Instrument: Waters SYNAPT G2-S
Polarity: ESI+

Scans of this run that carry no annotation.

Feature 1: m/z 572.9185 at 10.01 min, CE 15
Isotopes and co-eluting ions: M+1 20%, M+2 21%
88.0212:276; 90.0198:77; 154.9315:60; 316.9251:166; 316.9317:149; 317.9278:93; 318.9232:999; 319.9282:61; 320.9191:145; 328.0986:51; 348.9791:71; 470.1234:64; 550.2315:44; 572.9255:58

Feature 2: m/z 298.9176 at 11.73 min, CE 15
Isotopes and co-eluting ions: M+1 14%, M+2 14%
88.0211:310; 99.9587:260; 168.1389:281; 174.8535:239; 177.9293:687; 178.9269:999; 179.1830:562; 179.9319:572; 219.9509:406; 234.9727:552; 235.2193:395; 246.0017:395; 288.1028:385; 298.9176:552

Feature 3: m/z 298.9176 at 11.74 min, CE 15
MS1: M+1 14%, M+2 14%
78.0673:524; 88.0209:875; 99.9644:524; 119.1155:231; 129.0706:292; 146.9454:268; 174.0518:305; 179.9306:755; 217.0332:402; 219.9038:280; 219.9498:716; 234.9746:999; 273.1550:292; 298.9170:244

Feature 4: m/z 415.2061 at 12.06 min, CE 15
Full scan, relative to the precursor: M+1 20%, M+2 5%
91.0517:63; 91.0559:80; 95.9758:81; 119.0843:999; 165.1089:74; 180.0162:62; 184.8862:76; 217.0806:96; 217.9124:65; 239.0373:76; 284.9471:91; 288.7304:81; 308.0117:103; 374.3037:84

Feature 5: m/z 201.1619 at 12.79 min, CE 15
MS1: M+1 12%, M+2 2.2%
59.9766:441; 69.0176:285; 77.9740:272; 85.8884:246; 95.0347:221; 105.0682:532; 119.0833:324; 134.8254:413; 140.8968:441; 145.1016:246; 159.1149:221; 175.0278:999; 198.2238:545; 201.1594:311

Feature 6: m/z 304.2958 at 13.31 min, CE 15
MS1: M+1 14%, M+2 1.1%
81.8822:183; 91.0544:650; 97.0665:246; 99.0401:125; 100.0118:125; 119.0053:130; 186.8523:97; 191.9930:246; 203.7951:111; 212.2308:236; 212.2388:476; 245.7574:125; 286.0031:121; 304.2964:999

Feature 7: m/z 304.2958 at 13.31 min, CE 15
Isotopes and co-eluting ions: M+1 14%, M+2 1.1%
91.0516:158; 128.8697:29; 165.0329:39; 182.2336:34; 209.1044:27; 212.0648:26; 212.2317:112; 213.2342:38; 222.1061:31; 238.2680:65; 268.1679:65; 269.7699:45; 277.7102:39; 304.2975:999

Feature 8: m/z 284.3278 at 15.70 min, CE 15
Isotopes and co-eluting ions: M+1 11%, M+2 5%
55.9544:39; 75.9688:37; 76.0529:74; 129.9439:41; 141.0329:37; 153.1665:52; 156.0501:67; 170.8382:43; 182.8012:43; 197.0824:112; 231.8634:45; 280.2279:41; 280.3298:39; 284.3270:999

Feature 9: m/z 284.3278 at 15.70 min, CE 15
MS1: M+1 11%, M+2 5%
131.1204:65; 137.0063:41; 149.0055:57; 172.8859:112; 228.7805:50; 254.2059:57; 284.3271:999

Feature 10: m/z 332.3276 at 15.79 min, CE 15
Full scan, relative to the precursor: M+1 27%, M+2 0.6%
75.9825:52; 91.0558:48; 91.1079:50; 100.1285:68; 101.9129:113; 109.0083:50; 197.8872:48; 212.1629:65; 240.2652:239; 240.2716:59; 241.2728:197; 256.8822:79; 266.9061:103; 332.3247:999

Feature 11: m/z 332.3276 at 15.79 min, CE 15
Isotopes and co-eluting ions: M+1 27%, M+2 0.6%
59.9302:41; 91.0549:203; 92.0575:99; 115.0572:57; 123.0097:43; 137.0165:76; 181.9286:70; 204.8212:89; 240.2678:444; 241.2628:84; 241.2713:168; 285.1030:73; 318.3198:49; 332.3251:999

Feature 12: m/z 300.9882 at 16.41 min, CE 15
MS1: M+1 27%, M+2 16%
68.9782:65; 83.9205:161; 122.0017:133; 165.9759:999; 166.9861:128; 167.9855:62; 199.8948:45; 232.7647:64; 234.1756:47; 267.0090:48; 268.2532:65; 273.9969:56; 277.8728:73; 300.9872:655

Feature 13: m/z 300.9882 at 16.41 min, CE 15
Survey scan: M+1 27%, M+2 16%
68.9793:41; 102.0330:65; 108.0024:153; 120.0405:80; 122.0045:72; 153.9766:41; 165.9754:999; 166.9790:110; 166.9842:183; 203.8822:42; 257.0187:104; 268.0069:149; 269.0191:41; 300.9898:440

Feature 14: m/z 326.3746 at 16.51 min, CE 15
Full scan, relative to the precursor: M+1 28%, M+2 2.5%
53.9693:25; 109.9025:26; 149.1947:31; 155.9948:38; 173.8638:56; 182.7816:74; 184.2058:39; 186.2151:75; 187.2245:60; 205.1293:67; 244.7932:23; 260.7181:30; 316.1305:57; 326.3753:999

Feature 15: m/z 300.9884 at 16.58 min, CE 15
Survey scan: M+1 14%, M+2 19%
68.9782:87; 112.8763:71; 122.0025:94; 122.0066:75; 123.0083:95; 138.9703:86; 139.9718:78; 165.9341:76; 165.9769:999; 166.9870:63; 171.0246:147; 192.0659:76; 268.0065:69; 300.9882:787

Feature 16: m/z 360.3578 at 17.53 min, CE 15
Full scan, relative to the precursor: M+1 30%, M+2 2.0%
91.0549:82; 110.8858:56; 111.9695:41; 157.9286:36; 180.9774:44; 184.8855:44; 215.2554:41; 257.1132:46; 268.2956:296; 269.3014:121; 275.8764:34; 327.2235:39; 334.7105:49; 360.3583:999

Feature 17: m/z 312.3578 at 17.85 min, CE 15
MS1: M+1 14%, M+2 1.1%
74.0087:195; 91.8750:130; 120.9797:179; 139.0397:168; 145.9404:384; 185.0866:162; 202.0761:211; 246.8621:125; 255.8499:141; 270.9701:130; 272.1648:238; 279.0662:244; 312.3533:644; 312.3617:999

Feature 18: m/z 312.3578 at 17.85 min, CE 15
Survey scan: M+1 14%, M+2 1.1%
87.9634:19; 107.0731:94; 138.0026:35; 139.1085:57; 176.9035:19; 206.8174:21; 227.2184:32; 241.7246:32; 258.9107:25; 268.9194:36; 312.3602:999

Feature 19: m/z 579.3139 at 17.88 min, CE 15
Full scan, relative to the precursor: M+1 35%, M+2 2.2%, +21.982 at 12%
141.0640:78; 192.0399:288; 215.2127:119; 222.0499:112; 243.1087:76; 243.1155:81; 248.9909:92; 264.0588:811; 323.0829:102; 341.0901:999; 342.0888:224; 414.0048:76; 537.9454:97; 558.1187:93

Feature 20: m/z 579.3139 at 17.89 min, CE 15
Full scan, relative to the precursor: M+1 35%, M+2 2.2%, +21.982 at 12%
166.0838:105; 192.0378:211; 222.0565:52; 243.1150:119; 257.9900:79; 264.0602:306; 265.0622:130; 283.0368:54; 321.1043:66; 323.0746:96; 341.0890:999; 342.0837:74; 343.0869:50; 471.2769:51

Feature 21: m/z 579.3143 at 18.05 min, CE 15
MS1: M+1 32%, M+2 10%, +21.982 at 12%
72.0447:39; 97.9991:40; 114.0365:100; 166.0849:55; 192.0398:435; 193.0390:41; 222.0515:106; 225.1058:37; 264.0603:709; 265.0608:49; 323.0782:163; 341.0887:999; 342.0905:140; 579.3146:68

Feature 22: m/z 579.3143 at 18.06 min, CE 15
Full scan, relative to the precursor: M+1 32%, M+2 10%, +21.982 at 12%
98.0252:48; 114.0369:77; 166.0854:63; 192.0405:611; 193.0450:58; 222.0507:79; 243.1118:95; 264.0609:775; 265.0638:56; 323.0784:211; 341.0882:999; 342.0920:124; 571.4050:48; 579.3117:113

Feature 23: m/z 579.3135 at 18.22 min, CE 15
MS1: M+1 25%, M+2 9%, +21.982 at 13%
112.0771:44; 114.0365:75; 165.0297:41; 166.0844:89; 192.0396:447; 210.0533:67; 222.0505:91; 243.1131:49; 264.0608:655; 323.0796:174; 341.0898:999; 342.0906:116; 577.7518:45; 579.3175:99

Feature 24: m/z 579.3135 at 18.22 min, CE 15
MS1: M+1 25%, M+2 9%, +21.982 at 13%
95.0487:39; 98.9823:26; 114.0365:69; 166.0849:77; 192.0393:460; 193.0433:28; 222.0496:112; 264.0601:563; 265.0627:69; 323.0780:196; 341.0892:999; 342.0907:147; 342.0979:59; 579.3167:71

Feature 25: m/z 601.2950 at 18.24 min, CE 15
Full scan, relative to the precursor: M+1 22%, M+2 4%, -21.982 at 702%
100.8800:223; 115.0520:71; 363.0646:85; 409.2801:248; 419.2613:134; 438.1103:89; 441.5058:83; 476.0730:106; 491.3236:225; 522.3353:88; 542.4869:77; 565.1124:97; 589.9324:73; 601.3019:999

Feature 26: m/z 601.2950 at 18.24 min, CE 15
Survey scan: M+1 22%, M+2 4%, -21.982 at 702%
104.0478:34; 330.1949:89; 343.1924:37; 409.2817:155; 410.2861:94; 411.2857:33; 447.7036:36; 491.3303:48; 503.3149:69; 522.0460:30; 525.2387:32; 529.1683:62; 554.0935:37; 601.2927:999

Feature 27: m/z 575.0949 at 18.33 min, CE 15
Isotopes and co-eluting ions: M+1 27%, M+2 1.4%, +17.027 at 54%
81.0599:203; 95.0481:158; 125.8760:142; 192.0405:699; 202.8212:158; 264.0584:901; 264.2846:120; 304.7205:151; 323.0820:178; 325.0490:133; 341.0880:999; 343.8294:131; 416.3218:151; 575.0989:556

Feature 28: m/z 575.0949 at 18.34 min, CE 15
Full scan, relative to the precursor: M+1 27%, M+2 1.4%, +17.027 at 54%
98.0590:133; 166.0824:282; 192.0404:670; 231.0183:144; 264.0571:717; 264.0629:504; 264.3265:249; 323.0750:186; 334.2981:112; 341.0888:999; 345.8127:210; 509.1578:154; 518.7189:172; 575.0884:508

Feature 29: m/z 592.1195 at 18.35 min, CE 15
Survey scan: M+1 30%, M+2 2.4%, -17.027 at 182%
180.8119:27; 217.1003:48; 254.2145:30; 346.4042:44; 405.0211:30; 419.0964:49; 419.1263:28; 449.5495:28; 481.0522:87; 490.9726:67; 500.7740:58; 572.9642:42; 575.0929:999; 576.0976:346

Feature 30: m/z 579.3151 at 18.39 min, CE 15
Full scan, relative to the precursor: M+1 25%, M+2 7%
112.0752:68; 114.0361:140; 166.0837:117; 192.0404:488; 210.0516:55; 222.0499:222; 243.1097:47; 264.0598:999; 265.0646:122; 323.0783:104; 341.0891:971; 342.0912:134; 343.0883:59; 579.3198:122

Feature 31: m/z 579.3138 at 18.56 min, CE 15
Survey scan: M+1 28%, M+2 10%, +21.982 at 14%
72.0449:30; 98.9851:45; 114.0366:68; 124.0728:40; 165.0291:34; 192.0401:408; 222.0495:78; 243.1151:44; 264.0601:668; 265.0605:79; 323.0787:144; 341.0894:999; 342.0903:55; 579.3152:67

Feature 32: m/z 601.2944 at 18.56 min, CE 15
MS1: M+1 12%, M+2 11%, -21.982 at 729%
129.1660:31; 206.9350:43; 308.3289:48; 334.0013:29; 363.0764:34; 409.2707:47; 409.2823:254; 419.2657:38; 464.5145:29; 492.3301:70; 521.3269:131; 544.2220:57; 580.8071:45; 601.2990:999

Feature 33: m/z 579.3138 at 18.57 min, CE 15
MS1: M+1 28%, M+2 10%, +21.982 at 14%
132.0468:35; 166.0841:65; 175.0533:29; 192.0393:351; 210.0510:59; 222.0491:116; 243.1114:48; 264.0605:634; 265.0640:47; 323.0811:117; 341.0891:999; 342.0927:136; 343.0927:55; 579.3103:54

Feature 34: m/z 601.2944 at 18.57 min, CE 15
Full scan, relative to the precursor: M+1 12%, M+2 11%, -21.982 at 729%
205.0220:24; 243.1177:81; 311.2960:83; 341.0884:33; 346.2151:40; 409.2782:525; 410.2803:79; 411.2899:44; 491.3182:49; 493.3047:29; 502.1546:80; 503.9745:32; 521.3349:39; 601.2974:999

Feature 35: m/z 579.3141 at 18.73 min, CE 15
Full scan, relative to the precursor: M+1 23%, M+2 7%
124.0730:42; 163.8318:46; 165.0303:42; 166.0834:104; 192.0399:420; 210.0502:55; 222.0494:98; 264.0593:650; 265.0628:109; 323.0817:110; 341.0886:999; 342.0880:65; 342.0945:49; 444.8669:50

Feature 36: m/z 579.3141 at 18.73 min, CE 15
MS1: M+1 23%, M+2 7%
114.0353:64; 114.0397:51; 124.0750:70; 192.0400:459; 222.0497:190; 243.1124:88; 264.0600:415; 265.0642:61; 323.0772:126; 341.0891:999; 342.0851:43; 342.0939:56; 343.0853:56; 579.3128:64

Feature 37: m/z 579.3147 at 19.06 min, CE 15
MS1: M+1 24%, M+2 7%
51.9025:75; 55.0161:89; 166.0824:72; 192.0404:609; 201.1092:105; 210.0517:139; 222.0479:139; 264.0606:999; 323.0806:71; 341.0901:840; 342.0901:117; 343.0843:109; 388.6838:71; 520.1199:81

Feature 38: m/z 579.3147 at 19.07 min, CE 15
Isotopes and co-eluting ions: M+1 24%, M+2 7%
98.9827:101; 102.1039:51; 164.0430:51; 192.0394:476; 222.0487:195; 264.0598:650; 265.0633:49; 303.0286:46; 325.0891:45; 341.0904:999; 342.0932:124; 343.0881:57; 343.0993:46; 382.4300:54

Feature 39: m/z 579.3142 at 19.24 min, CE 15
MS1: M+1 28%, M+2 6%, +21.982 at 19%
58.9293:116; 114.0369:241; 115.0395:123; 124.0748:187; 192.0414:303; 264.0586:989; 316.2641:116; 319.0002:147; 341.0874:999; 342.0920:175; 435.0645:193; 457.7603:110; 499.8042:127; 579.3185:141

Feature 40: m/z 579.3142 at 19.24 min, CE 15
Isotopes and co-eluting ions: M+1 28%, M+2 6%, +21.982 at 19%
102.0401:129; 112.0742:185; 114.0366:96; 192.0386:336; 199.1672:91; 222.0508:255; 243.1100:111; 264.0596:984; 323.0720:171; 323.0832:104; 341.0883:999; 342.0927:262; 452.0154:196; 521.8514:102

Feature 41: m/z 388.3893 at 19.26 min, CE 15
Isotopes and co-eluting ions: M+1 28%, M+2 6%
146.0800:126; 146.8980:157; 162.0815:101; 179.0304:75; 213.1443:85; 296.3187:157; 296.3245:269; 296.3348:197; 297.3306:130; 332.7401:85; 344.2808:80; 370.0464:97; 379.2430:87; 388.3903:999

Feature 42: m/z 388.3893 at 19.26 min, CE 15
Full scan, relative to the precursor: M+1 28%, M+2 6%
58.0657:64; 91.0522:75; 92.0552:67; 149.0204:52; 181.8046:82; 196.9698:90; 198.0569:47; 205.1573:47; 232.2302:60; 296.3219:423; 296.3342:167; 304.8493:70; 330.2806:169; 388.3898:999

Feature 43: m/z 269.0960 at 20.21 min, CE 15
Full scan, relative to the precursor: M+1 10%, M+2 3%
51.0820:129; 74.1065:110; 148.0782:113; 184.0322:172; 197.0367:147; 199.1455:107; 213.0360:428; 214.0356:122; 224.0618:199; 225.0354:179; 226.0394:318; 241.0686:490; 265.3009:153; 269.0960:999

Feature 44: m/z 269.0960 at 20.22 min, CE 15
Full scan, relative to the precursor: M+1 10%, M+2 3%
118.9817:209; 137.0078:198; 156.0937:286; 184.0335:703; 197.0352:362; 199.0366:220; 213.0351:999; 225.0354:236; 239.0503:297; 240.0567:187; 241.0586:536; 241.0685:339; 269.0922:882; 269.0999:749

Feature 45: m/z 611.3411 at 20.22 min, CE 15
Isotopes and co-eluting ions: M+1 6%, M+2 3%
113.0579:112; 142.0870:81; 143.0892:71; 234.8210:125; 243.1054:86; 261.1238:582; 262.1233:88; 262.1316:207; 263.1183:76; 359.0947:110; 513.3640:999; 514.3642:330; 522.7756:139; 611.3436:323

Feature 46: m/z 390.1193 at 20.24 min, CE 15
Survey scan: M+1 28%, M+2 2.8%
149.0214:75; 153.0633:83; 153.0699:71; 165.0677:325; 180.0800:165; 194.0713:102; 208.0751:104; 267.1020:86; 305.1169:163; 306.1274:77; 317.1173:96; 334.1274:177; 334.1344:108; 390.1193:999

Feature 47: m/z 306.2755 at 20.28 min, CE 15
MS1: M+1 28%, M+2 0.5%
79.0518:616; 109.1017:600; 134.0546:680; 142.1190:510; 156.8882:553; 156.9352:765; 177.1253:829; 183.1570:999; 183.2221:574; 200.9034:957; 219.0542:553; 222.1864:935; 248.0614:553; 267.1351:553

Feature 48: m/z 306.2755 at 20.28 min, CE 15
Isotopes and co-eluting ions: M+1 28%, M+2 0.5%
65.9403:431; 99.9597:680; 100.0759:331; 107.0837:999; 118.0656:405; 128.1045:332; 163.1456:492; 185.9032:333; 226.2140:290; 254.2263:348; 269.0018:333; 272.2268:319; 306.2722:482; 306.2794:661

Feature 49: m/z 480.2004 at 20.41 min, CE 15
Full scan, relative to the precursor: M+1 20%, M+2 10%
115.0571:148; 143.0552:191; 151.0561:250; 179.0914:194; 182.0775:241; 183.1179:142; 221.0905:138; 279.2347:137; 295.2060:999; 296.2115:290; 313.2111:311; 313.2188:203; 314.2202:290; 476.3990:132

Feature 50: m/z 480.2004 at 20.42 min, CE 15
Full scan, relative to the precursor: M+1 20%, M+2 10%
93.0675:80; 109.0994:113; 126.0989:65; 137.0394:73; 157.1054:103; 167.0869:63; 295.2044:999; 296.2112:101; 314.2191:124; 315.1947:75; 384.3592:78; 385.2445:68; 404.3287:88; 466.1057:65

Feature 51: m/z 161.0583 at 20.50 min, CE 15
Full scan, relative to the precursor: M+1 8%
57.8893:999; 58.0534:478; 63.0006:413; 68.0271:608; 72.8916:478; 95.0925:999; 96.8784:326; 103.0494:563; 104.0213:478; 118.0409:825; 133.0602:704; 133.0642:245; 147.0629:543; 152.9697:326

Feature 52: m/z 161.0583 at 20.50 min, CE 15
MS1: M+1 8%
85.0112:583; 93.0909:434; 131.0464:434; 133.0622:673; 133.0668:425; 140.0130:999; 145.0751:976; 161.0566:949

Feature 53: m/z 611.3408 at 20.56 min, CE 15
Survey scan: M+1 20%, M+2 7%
98.9838:59; 184.0958:75; 201.8741:44; 261.1266:282; 309.2204:49; 312.2950:44; 324.2861:110; 361.0975:49; 477.4583:75; 482.0562:83; 513.3644:999; 514.3675:408; 516.3696:59; 594.8052:69

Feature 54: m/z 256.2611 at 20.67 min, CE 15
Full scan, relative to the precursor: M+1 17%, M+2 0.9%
66.9004:67; 98.8675:65; 132.9207:72; 135.0005:88; 144.1387:98; 159.9592:72; 162.9892:62; 165.1923:79; 184.0808:74; 194.8774:60; 201.1884:60; 218.2006:139; 229.1331:81; 256.2607:999

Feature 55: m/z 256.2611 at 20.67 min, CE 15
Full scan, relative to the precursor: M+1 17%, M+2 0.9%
90.0728:32; 116.1026:52; 128.1379:32; 137.8166:46; 181.7887:34; 199.8775:41; 216.1264:41; 256.2611:999

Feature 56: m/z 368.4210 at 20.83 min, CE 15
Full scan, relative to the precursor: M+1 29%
105.0715:68; 130.9236:42; 265.9098:56; 266.7878:91; 275.1118:46; 283.7477:58; 296.3440:44; 302.2404:75; 328.0800:39; 335.2247:68; 338.1223:44; 354.0879:47; 360.2568:51; 368.4207:999

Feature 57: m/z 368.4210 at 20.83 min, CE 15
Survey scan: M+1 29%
63.8972:51; 79.0522:29; 93.0703:27; 121.0767:19; 169.1004:19; 208.1249:25; 219.8815:27; 220.0942:54; 222.8549:16; 265.0284:17; 297.3492:19; 310.3074:46; 320.3665:30; 368.4211:999

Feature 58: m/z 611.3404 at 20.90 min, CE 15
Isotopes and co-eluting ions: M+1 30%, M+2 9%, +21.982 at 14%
116.1483:246; 184.0974:171; 218.8222:138; 261.1248:999; 274.9958:135; 315.2156:178; 364.8508:140; 370.1283:263; 408.0316:148; 491.3988:140; 513.3657:971; 514.3715:246; 527.1517:173; 611.3356:178

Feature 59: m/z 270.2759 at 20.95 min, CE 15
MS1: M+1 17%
59.0843:323; 62.9934:279; 141.1849:372; 178.9777:476; 194.1913:395; 203.0290:314; 204.1378:395; 227.9561:500; 246.0276:418; 258.3235:349; 264.8471:488; 266.2273:360; 268.7758:325; 270.2764:999

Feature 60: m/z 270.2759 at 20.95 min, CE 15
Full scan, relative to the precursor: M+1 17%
64.0714:999; 91.0525:250; 142.9329:785; 152.0582:290; 152.0648:513; 157.8663:268; 158.1516:678; 175.1089:303; 197.0375:518; 209.0290:300; 216.8971:606; 236.8410:285; 241.0688:696; 270.2757:981
